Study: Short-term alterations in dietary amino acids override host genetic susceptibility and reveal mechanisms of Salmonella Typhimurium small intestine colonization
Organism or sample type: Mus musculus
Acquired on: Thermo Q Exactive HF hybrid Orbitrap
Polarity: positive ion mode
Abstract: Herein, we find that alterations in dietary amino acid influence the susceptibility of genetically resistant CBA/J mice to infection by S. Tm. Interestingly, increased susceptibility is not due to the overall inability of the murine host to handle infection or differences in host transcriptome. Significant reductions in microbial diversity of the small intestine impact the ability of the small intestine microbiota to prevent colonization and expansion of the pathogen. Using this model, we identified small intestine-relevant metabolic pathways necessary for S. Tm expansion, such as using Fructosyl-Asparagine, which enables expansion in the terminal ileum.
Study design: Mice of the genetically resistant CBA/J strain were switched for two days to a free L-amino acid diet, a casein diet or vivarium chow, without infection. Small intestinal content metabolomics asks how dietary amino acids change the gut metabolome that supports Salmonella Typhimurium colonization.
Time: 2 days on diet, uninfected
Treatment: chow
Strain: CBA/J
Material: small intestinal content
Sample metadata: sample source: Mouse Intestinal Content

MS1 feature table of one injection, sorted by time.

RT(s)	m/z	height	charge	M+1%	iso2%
512	414.1980	9.6e5	1	21	-
512	561.2135	6.4e5	-	-	-
512	198.0873	8.4e5	1	10	-
513	399.1872	1.1e6	-	-	-
513	223.1441	7.8e5	1	14	-
513	590.2776	4.8e5	-	-	-
513	343.1722	3.0e6	1	15	-
513	630.3818	1.2e6	1	31	-
513	449.1875	5.1e5	-	-	-
514	384.1874	1.7e6	-	-	-
514	206.6535	6.4e5	-	-	-
514	145.1194	1.2e6	-	-	-
514	446.1515	9.9e5	1	19	-
514	316.1502	8.6e5	1	14	-
514	332.1449	5.5e5	-	-	-
514	268.1654	5.3e5	-	-	-
514	816.4156	4.3e5	-	-	-
514	571.3197	5.2e5	-	-	-
514	375.2236	1.9e6	1	17	-
514	475.2411	8.1e5	1	26	-
514	328.1501	6.1e5	-	-	-
514	189.1346	5.5e5	-	-	-
515	206.6536	9.0e5	-	-	-
515	361.1715	7.5e5	1	18	-
515	358.1833	7.3e5	1	16	-
515	815.9141	5.2e5	1	40	-
515	225.1233	3.6e6	-	-	-
515	163.0713	1.4e6	-	-	-
515	394.1901	7.8e5	2	38	-
515	319.1498	1.1e6	-	-	-
516	169.0801	7.5e5	-	-	-
516	357.1766	1.0e6	-	-	-
516	691.3131	4.7e5	2	54	-
516	174.0762	3.5e6	-	-	-
516	187.6274	5.5e5	-	-	-
516	361.2442	1.2e6	1	19	-
517	207.0976	2.9e6	-	-	-
517	274.1872	3.0e6	1	14	-
517	206.6536	1.4e6	-	-	-
517	226.1266	8.2e5	-	-	-
517	389.2391	5.1e5	-	-	-
517	304.1137	5.1e5	1	13	-
517	346.1719	8.5e5	1	14	-
518	854.4036	1.6e6	1	43	13
518	240.0978	8.5e5	-	-	-
518	586.8187	5.2e5	2	68	-
519	74.0964	3.5e6	-	-	-
519	255.1338	1.1e6	1	16	-
519	170.0924	7.1e5	-	-	-
519	128.0705	5.2e5	-	-	-
519	216.1469	2.0e6	-	-	-
519	327.1232	4.2e5	-	-	-
519	275.1249	4.2e5	-	-	-
519	334.1242	1.5e6	-	-	-
519	781.0831	6.2e5	3	137	-
519	665.8242	4.5e5	2	60	-
519	235.0924	1.4e6	1	10	-
520	203.1391	1.4e6	1	11	-
520	174.1601	1.2e6	1	10	-
520	259.0859	4.6e5	-	-	-
520	242.1134	5.0e5	-	-	-
520	190.0822	1.4e6	1	8	-
520	248.1240	1.1e6	1	16	-
520	403.2297	1.0e6	-	-	-
520	204.0979	8.0e5	1	10	-
520	335.1559	4.3e5	-	-	-
520	234.1084	1.4e6	1	10	-
520	617.3614	1.1e6	1	27	-
520	332.1562	5.6e5	-	-	-
521	728.3404	1.0e6	2	68	-
521	717.3942	6.0e5	-	-	-
521	388.2551	2.8e6	1	18	-
521	343.1611	7.9e5	1	17	-
521	239.1501	1.2e6	1	12	-
521	501.2300	6.6e5	1	26	-
521	372.1875	2.1e6	1	22	-
521	301.1504	1.0e6	-	-	-
521	462.2191	5.2e5	-	-	-
522	259.1288	2.2e6	-	-	-
522	716.8927	8.7e5	1	34	-
522	432.2563	6.5e5	-	-	-
522	317.1453	4.7e5	-	-	-
522	273.1555	6.1e5	-	-	-
522	319.1398	5.1e5	-	-	-
522	275.1347	4.3e5	-	-	-
522	559.2831	5.0e5	-	-	-
522	474.2926	5.7e5	-	-	-
522	198.0873	5.3e5	-	-	-
523	416.2612	2.4e6	1	19	-
523	547.2355	5.6e5	-	-	-
523	239.1389	4.4e5	-	-	-
523	358.1717	3.0e6	1	16	-
523	389.1663	9.1e5	-	-	-
524	180.1320	6.8e5	-	-	-
524	409.2078	5.8e5	1	20	-
524	246.1811	2.6e6	1	13	-
524	287.1347	1.5e6	-	-	-
524	380.1538	7.0e5	1	20	-
524	185.1285	1.2e6	-	-	-
525	369.2493	1.1e6	-	-	-
